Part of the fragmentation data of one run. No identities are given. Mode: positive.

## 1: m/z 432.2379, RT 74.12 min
267.122 [100%]
369.169 [9%]
387.177 [53%]
387.196 [39%]

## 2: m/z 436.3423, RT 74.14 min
209.165 [22%]
210.149 [16%]
210.168 [5%]
211.152 [4%]
226.192 [49%]
227.195 [12%]
335.244 [5%]
336.228 [100%]
337.232 [46%]
417.322 [33%]
418.326 [20%]
436.336 [16%]

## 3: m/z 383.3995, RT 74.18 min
103.075 [9%]
242.175 [8%]
243.064 [100%]
337.189 [5%]
356.056 [8%]

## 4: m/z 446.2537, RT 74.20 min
119.067 [5%]
163.037 [7%]
164.803 [6%]
183.172 [5%]
222.182 [6%]
225.924 [5%]
250.126 [5%]
267.000 [6%]
281.137 [8%]
369.226 [6%]
384.925 [5%]
401.196 [100%]
417.876 [6%]
428.300 [30%]

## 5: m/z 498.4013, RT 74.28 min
171.957 [4%]
229.801 [4%]
304.727 [4%]
325.244 [5%]
417.300 [5%]
429.727 [4%]
435.310 [8%]
453.343 [100%]
475.853 [12%]
480.121 [25%]
481.124 [7%]
481.338 [15%]
492.404 [4%]

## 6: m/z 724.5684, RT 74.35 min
278.117 [4%]
300.157 [4%]
363.297 [4%]
367.163 [4%]
505.105 [17%]
506.109 [32%]
523.116 [38%]
524.119 [100%]
570.278 [4%]
679.415 [6%]
706.207 [7%]
720.004 [4%]

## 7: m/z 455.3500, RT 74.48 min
209.165 [20%]
210.168 [20%]
211.152 [4%]
226.191 [6%]
227.195 [6%]
336.228 [6%]
337.232 [20%]
418.326 [6%]
436.336 [100%]
437.339 [24%]
455.350 [56%]

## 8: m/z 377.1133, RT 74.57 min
321.051 [10%]
331.071 [18%]
349.082 [100%]
377.113 [42%]

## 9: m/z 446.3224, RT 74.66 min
297.125 [12%]
335.081 [4%]
353.188 [87%]
391.144 [100%]
401.195 [8%]

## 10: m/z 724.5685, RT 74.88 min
278.283 [5%]
283.306 [5%]
499.124 [5%]
505.102 [14%]
506.106 [31%]
523.113 [50%]
524.117 [100%]
549.270 [6%]
597.331 [5%]
616.171 [9%]
642.498 [13%]
664.510 [6%]
679.412 [10%]
720.001 [6%]

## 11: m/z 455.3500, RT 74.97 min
209.165 [20%]
210.149 [4%]
210.168 [18%]
226.191 [6%]
227.195 [6%]
336.228 [6%]
337.232 [17%]
418.326 [7%]
436.336 [100%]
437.339 [20%]
455.350 [53%]

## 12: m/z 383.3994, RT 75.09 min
234.178 [24%]
242.175 [11%]
243.064 [96%]
243.179 [17%]
244.067 [100%]
321.243 [11%]
334.728 [72%]
338.964 [14%]
339.198 [22%]
339.253 [15%]
356.056 [49%]
357.059 [13%]
366.266 [11%]
366.324 [12%]

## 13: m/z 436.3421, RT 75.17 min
209.165 [17%]
210.149 [11%]
210.168 [18%]
211.152 [12%]
226.191 [37%]
227.195 [37%]
228.198 [10%]
336.228 [26%]
337.232 [100%]
338.234 [69%]
391.265 [6%]
418.326 [38%]
419.329 [39%]
436.336 [21%]

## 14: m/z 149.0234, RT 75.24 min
50.986 [6%]
83.091 [6%]
92.976 [35%]
109.108 [6%]
116.975 [8%]
117.983 [14%]
118.991 [100%]
119.995 [11%]
121.028 [29%]
122.100 [7%]
124.901 [6%]
135.993 [7%]
142.991 [9%]
145.007 [18%]

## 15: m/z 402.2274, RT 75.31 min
237.112 [100%]
283.263 [6%]
338.216 [11%]
357.170 [15%]
369.238 [15%]
370.242 [62%]

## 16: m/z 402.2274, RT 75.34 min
237.112 [11%]
238.115 [16%]
283.263 [7%]
284.267 [10%]
339.219 [13%]
358.225 [12%]
369.238 [7%]
370.242 [7%]
371.245 [100%]
385.259 [5%]

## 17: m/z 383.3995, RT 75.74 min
242.175 [16%]
243.064 [100%]
338.201 [6%]
356.056 [7%]
365.320 [19%]

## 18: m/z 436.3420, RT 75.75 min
209.165 [14%]
210.148 [10%]
210.168 [16%]
211.152 [13%]
226.191 [32%]
227.195 [38%]
228.199 [10%]
336.228 [16%]
337.231 [100%]
338.234 [88%]
391.264 [34%]
418.326 [27%]
419.329 [41%]
436.337 [18%]

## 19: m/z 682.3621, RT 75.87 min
436.337 [9%]
437.340 [10%]
581.243 [5%]
637.306 [94%]
663.508 [100%]
664.511 [19%]

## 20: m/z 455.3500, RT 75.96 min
209.165 [23%]
210.149 [5%]
210.168 [22%]
226.191 [7%]
227.195 [6%]
336.228 [7%]
337.232 [19%]
418.326 [6%]
436.336 [100%]
437.339 [40%]
455.350 [47%]

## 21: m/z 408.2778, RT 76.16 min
119.995 [18%]
195.123 [15%]
251.046 [15%]
295.195 [6%]
361.315 [16%]
362.307 [23%]
362.849 [7%]
362.862 [7%]
363.254 [19%]
363.311 [100%]
379.325 [12%]
380.318 [20%]
390.010 [9%]
390.184 [8%]

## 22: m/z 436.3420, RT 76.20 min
209.165 [24%]
210.149 [20%]
210.168 [6%]
211.152 [5%]
226.191 [52%]
227.195 [15%]
335.244 [5%]
336.228 [100%]
337.232 [53%]
417.322 [33%]
418.326 [24%]
436.336 [14%]

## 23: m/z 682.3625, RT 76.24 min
436.337 [6%]
437.340 [8%]
438.343 [6%]
638.309 [32%]
662.504 [7%]
664.510 [100%]
665.513 [14%]

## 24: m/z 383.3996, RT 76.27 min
119.996 [11%]
239.180 [6%]
242.175 [53%]
243.064 [73%]
253.195 [10%]
256.202 [12%]
257.190 [11%]
271.205 [10%]
271.242 [8%]
337.194 [8%]
338.201 [18%]
356.056 [23%]
365.320 [100%]
374.293 [8%]

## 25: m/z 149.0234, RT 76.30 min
92.962 [7%]
92.976 [20%]
104.998 [5%]
107.987 [4%]
116.976 [7%]
117.983 [10%]
118.991 [100%]
119.995 [6%]
121.007 [8%]
121.028 [13%]
142.991 [11%]
144.988 [6%]
145.007 [18%]

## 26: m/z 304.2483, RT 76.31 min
119.995 [17%]
204.044 [39%]
220.040 [62%]
232.039 [95%]
233.043 [21%]
248.034 [31%]
258.853 [59%]
258.973 [97%]
262.972 [31%]
276.029 [100%]
276.049 [55%]
276.984 [18%]
277.033 [14%]
280.982 [15%]

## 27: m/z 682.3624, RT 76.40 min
581.243 [10%]
637.306 [100%]
638.309 [19%]
663.507 [28%]
664.510 [8%]

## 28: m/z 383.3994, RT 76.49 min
119.995 [53%]
235.910 [27%]
243.178 [27%]
334.727 [74%]
338.963 [100%]
339.173 [32%]
339.198 [25%]
339.251 [30%]
341.064 [23%]
356.055 [66%]
356.867 [25%]
365.320 [23%]
366.324 [73%]
367.092 [40%]

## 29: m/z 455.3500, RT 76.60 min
209.165 [20%]
210.149 [5%]
210.169 [19%]
226.192 [7%]
227.195 [6%]
336.229 [6%]
337.232 [19%]
418.327 [6%]
436.337 [100%]
437.340 [31%]
455.350 [54%]

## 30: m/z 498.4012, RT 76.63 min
285.932 [33%]
335.220 [67%]
337.215 [34%]
350.894 [100%]
390.061 [65%]
391.064 [64%]
391.744 [27%]
417.145 [78%]
431.170 [53%]
454.075 [30%]
481.052 [31%]
481.228 [95%]
481.301 [27%]
481.341 [79%]

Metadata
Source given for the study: environmental samples
MS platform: LTQ Orbitrap Velos Pro
Preparation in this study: Filtered stream water, nano-HPLC on in-house C18 column (ACN/water/formic acid gradient), LTQ Orbitrap Velos Pro, positive ESI, data-dependent top 5 CID MS2.
Sample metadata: material: stream water; microcosm type: abiotic; setting: Alex Branch stream; health: hydraulic fracturing impacted; treatment: DBNPA biocide; time: day 7
Data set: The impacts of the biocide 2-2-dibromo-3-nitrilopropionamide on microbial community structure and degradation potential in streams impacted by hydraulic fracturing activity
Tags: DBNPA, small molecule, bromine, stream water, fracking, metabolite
